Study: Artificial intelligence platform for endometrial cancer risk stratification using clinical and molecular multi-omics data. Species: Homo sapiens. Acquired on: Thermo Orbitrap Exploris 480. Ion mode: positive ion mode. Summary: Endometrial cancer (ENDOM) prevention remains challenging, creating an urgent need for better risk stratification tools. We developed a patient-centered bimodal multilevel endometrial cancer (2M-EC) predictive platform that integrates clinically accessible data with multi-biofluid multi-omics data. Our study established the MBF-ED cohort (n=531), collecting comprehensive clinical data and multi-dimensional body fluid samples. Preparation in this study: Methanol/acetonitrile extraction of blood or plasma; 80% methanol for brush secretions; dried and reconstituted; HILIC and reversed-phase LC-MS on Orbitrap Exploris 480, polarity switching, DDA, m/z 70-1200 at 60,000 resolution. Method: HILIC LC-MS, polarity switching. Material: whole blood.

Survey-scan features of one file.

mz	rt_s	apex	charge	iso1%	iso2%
952.706	434	8.4e5	-	-	-
372.887	434	7.8e5	-	-	-
708.829	434	7.7e5	-	-	-
613.779	434	7.6e5	-	-	-
581.831	434	7.5e5	-	-	-
910.697	434	5.9e5	-	-	-
560.854	434	5.7e5	-	-	-
536.964	434	5.6e5	-	-	-
846.742	434	5.6e5	-	-	-
217.105	434	4.5e5	-	-	-
528.849	434	2.3e6	-	-	-
592.803	434	1.1e6	-	-	-
593.812	434	8.8e5	-	-	-
625.789	434	8.0e5	-	-	-
290.884	434	7.0e5	-	-	-
348.926	434	6.3e5	-	-	-
454.961	434	5.5e5	-	-	-
104.107	435	2.8e6	-	-	-
304.300	435	2.2e6	-	-	-
244.954	435	2.2e6	-	-	-
156.042	435	1.3e6	-	-	-
602.866	435	7.7e5	-	-	-
724.861	435	6.0e5	-	-	-
642.858	435	5.7e5	-	-	-
269.014	435	5.6e5	-	-	-
954.684	436	2.0e6	-	-	-
332.895	436	1.9e6	-	-	-
454.890	436	8.7e5	-	-	-
388.979	436	8.3e5	-	-	-
572.807	436	7.9e5	-	-	-
864.752	436	7.7e5	-	-	-
678.771	436	7.6e5	-	-	-
711.757	436	5.0e5	-	-	-
1082.633	436	4.7e5	-	-	-
358.893	436	4.5e5	-	-	-
263.013	436	2.3e6	-	-	-
552.810	436	2.1e6	-	-	-
764.738	436	1.7e6	-	-	-
658.775	436	1.6e6	-	-	-
870.703	436	1.6e6	-	-	-
568.842	436	1.3e6	-	-	-
822.739	436	8.1e5	-	-	-
520.863	436	8.0e5	-	-	-
976.668	436	7.3e5	-	-	-
128.947	436	7.0e5	-	-	-
1016.661	436	6.5e5	-	-	-
452.934	436	6.4e5	-	-	-
438.859	436	5.7e5	-	-	-
284.995	437	3.6e6	-	-	-
306.977	437	3.1e6	-	-	-
380.874	437	2.3e6	-	-	-
346.969	437	7.8e5	-	-	-
241.031	438	3.6e6	-	-	-
162.113	438	2.2e6	-	-	-
779.382	438	1.4e6	-	-	-
486.839	438	1.2e6	-	-	-
140.068	438	1.1e6	-	-	-
801.363	438	6.6e5	-	-	-
168.946	438	6.2e5	-	-	-
356.856	438	6.1e5	-	-	-
590.975	438	2.5e6	-	-	-
548.964	438	2.3e6	-	-	-
178.059	438	1.7e6	-	-	-
630.968	438	1.6e6	-	-	-
614.937	438	1.5e6	-	-	-
696.939	438	1.3e6	-	-	-
712.971	438	9.6e5	-	-	-
654.929	438	8.4e5	-	-	-
607.006	438	7.6e5	-	-	-
836.984	438	5.2e5	-	-	-
485.011	439	4.9e6	-	-	-
508.972	439	4.8e6	-	-	-
560.997	439	4.6e6	-	-	-
525.003	439	2.3e6	-	-	-
110.071	439	2.2e6	-	-	-
757.398	439	1.9e6	-	-	-
672.978	439	1.8e6	-	-	-
567.014	439	1.2e6	-	-	-
458.971	439	6.3e5	-	-	-
118.086	439	5.6e5	-	-	-
717.080	440	4.0e6	-	-	-
777.010	440	3.3e6	-	-	-
258.111	440	1.6e6	-	-	-
129.066	440	1.4e6	-	-	-
102.055	440	5.0e6	-	-	-
390.982	440	3.3e6	-	-	-
749.011	440	3.2e6	-	-	-
1003.153	441	3.3e6	-	-	-
189.087	441	2.2e6	-	-	-
998.140	442	4.7e6	-	-	-
649.109	442	4.6e6	-	-	-
243.066	442	3.7e6	-	-	-
78.769	442	2.4e6	-	-	-
937.207	443	4.0e6	-	-	-
269.045	443	2.8e6	-	-	-
124.037	443	1.9e6	-	-	-
266.082	443	1.7e6	-	-	-
1035.084	444	5.8e6	1	48	-
721.012	444	5.3e6	-	-	-
74.060	444	4.6e6	-	-	-
1029.066	444	3.7e6	-	-	-
73.275	444	3.6e6	-	-	-
915.226	444	3.2e6	-	-	-
687.057	444	2.8e6	-	-	-
75.896	444	2.6e6	-	-	-
225.055	444	2.5e6	-	-	-
73.566	444	2.3e6	-	-	-
71.680	444	4.9e6	-	-	-
315.117	444	4.6e6	-	-	-
669.104	444	2.5e6	-	-	-
261.076	444	2.4e6	-	-	-
953.173	445	5.5e6	-	-	-
102.055	445	5.5e6	-	-	-
310.071	445	4.5e6	-	-	-
706.049	445	4.0e6	-	-	-
78.771	445	3.2e6	-	-	-
355.032	445	2.6e6	-	-	-
332.060	445	2.1e6	-	-	-
74.123	445	1.8e6	-	-	-
328.081	446	6.0e6	-	-	-
685.068	446	4.7e6	-	-	-
357.020	446	3.3e6	-	-	-
389.087	446	1.6e6	-	-	-
1019.119	446	4.2e6	-	-	-
371.037	447	4.5e6	-	-	-
369.001	447	4.1e6	-	-	-
394.053	447	3.8e6	-	-	-
652.137	447	2.2e6	-	-	-
241.031	447	2.0e6	-	-	-
199.069	448	5.3e6	-	-	-
673.116	448	5.0e6	1	29	-
733.045	448	4.7e6	-	-	-
695.098	448	3.2e6	-	-	-
755.027	448	3.1e6	-	-	-
749.010	448	2.5e6	-	-	-
390.983	448	2.4e6	-	-	-
770.993	448	1.7e6	-	-	-
567.036	448	9.7e5	-	-	-
717.080	448	2.6e6	-	-	-
739.062	448	2.0e6	-	-	-
518.986	448	1.6e6	-	-	-
436.983	448	1.3e6	-	-	-
412.964	448	1.2e6	-	-	-
584.958	448	9.8e5	-	-	-
502.954	448	9.7e5	-	-	-
600.989	448	9.2e5	-	-	-
418.981	448	8.7e5	-	-	-
610.999	448	7.2e5	-	-	-
817.000	448	6.1e5	-	-	-
198.085	448	5.5e5	-	-	-
458.974	448	5.3e5	-	-	-
443.000	449	3.0e6	-	-	-
508.972	449	2.4e6	-	-	-
279.057	449	1.7e6	-	-	-
573.051	449	7.6e5	-	-	-
589.017	449	7.5e5	-	-	-
643.000	449	7.4e5	-	-	-
614.936	449	6.2e5	-	-	-
617.016	449	5.9e5	-	-	-
690.923	449	4.5e5	-	-	-
280.962	450	2.0e6	-	-	-
757.399	450	1.4e6	1	42	-
258.110	450	1.3e6	-	-	-
548.965	450	1.2e6	-	-	-
525.003	450	9.5e5	-	-	-
389.973	450	8.3e5	-	-	-
595.033	450	7.0e5	-	-	-
367.991	450	6.7e5	-	-	-
632.982	450	6.4e5	-	-	-
608.920	450	5.6e5	-	-	-
654.929	450	4.5e5	-	-	-
292.960	450	3.8e6	-	-	-
258.981	450	3.1e6	1	8	-
316.921	450	3.0e6	-	-	-
119.082	450	2.3e6	-	-	-
485.011	450	2.1e6	-	-	-
362.965	450	1.6e6	-	-	-
144.985	450	1.5e6	-	-	-
154.969	450	1.3e6	-	-	-
422.885	450	1.1e6	-	-	-
590.975	450	9.7e5	-	-	-
480.927	450	8.8e5	-	-	-
348.070	450	8.7e5	-	-	-
630.968	450	6.1e5	-	-	-
425.066	450	5.9e5	-	-	-
666.961	450	5.7e5	-	-	-
284.995	450	5.7e5	-	-	-
433.004	450	5.6e5	-	-	-
696.939	450	4.9e5	-	-	-
340.983	450	4.7e5	-	-	-
393.018	450	4.7e5	-	-	-
181.058	450	4.5e5	-	-	-
226.988	451	3.3e6	-	-	-
110.071	451	3.0e6	-	-	-
250.949	451	2.4e6	-	-	-
398.924	451	1.5e6	-	-	-
170.093	451	1.2e6	-	-	-
365.203	451	1.2e6	-	-	-
332.952	451	1.1e6	-	-	-
533.078	451	1.0e6	-	-	-
351.158	451	8.3e5	-	-	-
486.838	451	6.9e5	-	-	-
462.878	451	6.8e5	-	-	-
504.888	451	5.9e5	-	-	-
624.950	451	5.2e5	-	-	-
308.933	451	4.9e5	-	-	-
520.920	451	4.8e5	-	-	-
243.033	452	1.9e6	-	-	-
356.913	452	1.7e6	-	-	-
374.963	452	7.3e5	-	-	-
202.969	452	6.8e5	-	-	-
78.956	452	5.8e5	-	-	-
528.849	452	5.4e5	-	-	-
290.885	452	4.5e5	-	-	-
356.856	452	4.5e5	-	-	-
144.927	452	3.4e6	-	-	-
337.050	452	1.3e6	-	-	-
280.092	452	1.2e6	-	-	-
301.039	452	1.1e6	-	-	-
284.973	452	1.1e6	-	-	-
446.846	452	1.0e6	-	-	-
178.059	452	1.0e6	-	-	-
140.068	452	7.9e5	-	-	-
204.123	452	7.0e5	-	-	-
359.032	452	6.4e5	-	-	-
538.931	452	6.2e5	-	-	-
283.026	452	5.5e5	-	-	-
332.895	452	5.5e5	-	-	-
274.911	453	2.9e6	-	-	-
221.051	453	2.5e6	-	-	-
234.918	453	2.5e6	-	-	-
494.968	453	1.1e6	-	-	-
323.020	453	6.2e5	-	-	-
552.812	453	5.0e5	-	-	-
592.803	453	4.5e5	-	-	-
438.917	454	7.9e5	-	-	-
566.931	454	4.6e5	-	-	-
340.882	454	1.8e6	-	-	-
380.875	454	1.2e6	-	-	-
773.394	454	8.4e5	1	41	-
544.949	454	7.1e5	-	-	-
516.950	454	5.6e5	-	-	-
168.946	454	4.7e5	-	-	-
544.881	454	4.5e5	-	-	-
163.045	455	6.5e5	-	-	-
457.022	455	5.5e5	-	-	-
500.985	456	1.2e6	-	-	-
472.986	456	9.4e5	-	-	-
522.967	456	7.5e5	-	-	-
350.918	457	1.6e6	-	-	-
374.879	457	7.2e5	-	-	-
268.916	458	4.0e6	-	-	-
204.923	458	9.4e5	-	-	-
414.872	458	6.5e5	-	-	-
456.882	458	4.7e5	-	-	-
246.933	459	1.0e6	-	-	-
779.841	459	6.1e5	2	62	-
308.908	460	1.1e6	-	-	-
548.765	460	7.7e5	2	46	-
202.886	460	6.4e5	-	-	-
537.775	460	8.0e5	2	37	-
226.905	461	2.3e6	-	-	-
332.869	461	1.1e6	-	-	-
266.898	462	1.2e6	-	-	-
368.845	464	4.7e5	-	-	-
180.904	466	1.4e6	-	-	-
388.874	467	7.7e5	-	-	-
124.938	467	5.1e5	-	-	-
288.861	467	5.0e5	-	-	-
262.907	468	1.7e6	-	-	-
306.871	468	1.7e6	-	-	-
244.897	468	5.2e5	-	-	-
284.889	469	2.3e6	-	-	-
328.853	469	8.7e5	-	-	-
382.866	470	7.4e5	-	-	-
426.830	470	7.0e5	-	-	-
496.340	471	8.2e5	-	-	-
518.322	471	7.0e5	-	-	-
448.812	471	5.8e5	-	-	-
404.848	472	7.6e5	-	-	-
71.060	472	1.9e6	-	-	-
129.066	476	3.7e6	-	-	-
253.109	476	4.6e5	-	-	-
351.188	478	6.5e5	-	-	-
173.079	480	5.7e5	-	-	-
351.213	480	7.8e5	-	-	-
173.140	481	5.6e5	-	-	-
217.130	481	4.5e5	-	-	-
293.182	482	5.0e5	-	-	-
71.060	483	2.2e6	1	6	-
136.062	483	9.7e5	-	-	-
304.300	483	9.0e5	-	-	-
217.105	483	5.6e5	-	-	-
396.989	486	8.3e5	-	-	-
332.048	486	7.1e5	-	-	-
258.111	486	6.7e5	-	-	-
337.049	486	5.8e5	-	-	-
317.132	486	5.8e5	-	-	-
280.092	486	5.4e5	-	-	-
162.113	486	5.2e6	1	9	-
295.150	486	2.5e6	1	13	-
104.107	486	2.0e6	-	-	-
496.340	486	1.2e6	-	-	-
518.322	486	7.9e5	-	-	-
140.068	486	5.7e5	-	-	-
277.140	486	4.6e5	-	-	-
369.225	488	2.6e6	1	18	-
309.166	494	2.1e6	1	14	-
291.155	494	1.5e6	1	12	-
331.148	494	1.1e6	1	16	-
71.060	497	2.4e6	-	-	-
127.098	498	9.2e5	-	-	-
204.123	501	1.3e6	1	8	-
132.077	501	1.3e6	-	-	-
187.071	501	6.7e5	-	-	-
304.162	503	6.5e5	-	-	-
157.170	503	5.5e5	-	-	-
184.073	504	4.1e6	-	-	-
206.055	506	7.0e5	-	-	-
689.211	514	6.0e5	1	29	-
102.055	515	4.1e6	-	-	-
131.081	515	1.1e6	-	-	-
114.066	517	1.7e6	-	-	-
204.123	519	1.0e6	-	-	-
71.060	522	2.3e6	-	-	-
287.244	522	7.3e5	-	-	-
128.071	523	1.3e6	-	-	-
172.108	523	1.6e6	-	-	-
188.176	523	1.0e6	-	-	-
116.071	526	1.8e6	-	-	-
70.065	527	1.1e6	-	-	-
375.224	527	6.3e5	-	-	-
471.976	528	6.4e5	-	-	-
196.118	529	1.1e6	-	-	-
97.076	529	9.6e5	-	-	-
158.129	529	8.5e5	-	-	-
390.976	529	4.9e5	-	-	-
85.076	529	1.0e6	-	-	-
204.147	529	9.4e5	-	-	-
300.024	530	6.1e5	-	-	-
367.991	531	3.2e6	1	13	-
712.993	531	5.2e5	1	33	-
205.155	531	3.8e6	1	11	-
324.001	531	3.0e6	1	11	-
389.973	531	2.8e6	-	-	-
71.060	531	1.9e6	-	-	-
344.014	531	1.3e6	1	13	-
509.932	531	5.7e5	-	-	-
734.975	531	4.9e5	1	50	-
500.081	532	9.8e5	1	28	-
478.099	532	7.1e5	-	-	-
242.642	532	6.9e5	2	21	-
756.957	532	5.3e5	-	-	-
405.947	533	7.4e5	-	-	-
204.123	533	1.2e6	-	-	-
258.030	533	1.1e6	-	-	-
530.788	534	1.2e6	2	55	-
177.061	534	7.5e5	-	-	-
383.965	534	5.6e5	-	-	-
613.360	536	8.8e5	2	56	-
189.135	537	3.8e6	1	8	-
83.060	538	1.5e6	-	-	-
496.340	539	5.2e5	-	-	-
70.065	540	2.8e6	-	-	-
72.081	540	1.1e6	-	-	-
225.208	540	5.1e5	-	-	-
512.786	540	4.5e5	2	63	-
158.092	541	4.6e6	1	10	-
112.087	541	9.4e5	-	-	-
179.090	541	5.1e5	-	-	-
157.108	541	1.2e6	-	-	-
546.806	543	5.1e5	2	60	-
130.097	543	3.6e6	-	-	-
219.083	543	8.1e5	-	-	-
176.116	544	2.3e6	-	-	-
197.101	544	1.2e6	-	-	-
130.086	544	5.8e5	-	-	-
188.139	544	5.0e5	-	-	-
175.130	546	7.3e5	-	-	-
191.139	547	1.2e6	-	-	-
129.102	547	6.1e5	-	-	-
725.405	548	1.0e6	2	69	-
492.115	548	9.1e5	-	-	-
175.111	548	9.0e5	-	-	-
514.097	549	8.8e5	-	-	-
252.135	549	4.6e5	-	-	-
191.077	550	1.8e6	1	9	-
129.102	551	2.2e6	1	8	-
175.114	551	1.5e6	-	-	-
99.092	551	8.1e5	-	-	-
172.108	551	6.6e5	-	-	-
102.091	551	5.5e5	-	-	-
131.090	552	2.7e6	1	7	-
90.091	552	1.7e6	-	-	-
144.113	552	9.8e5	-	-	-
174.124	552	5.2e5	-	-	-
72.081	555	1.2e6	-	-	-
111.092	555	5.4e5	-	-	-
83.060	556	2.2e6	-	-	-
258.110	557	1.7e6	-	-	-
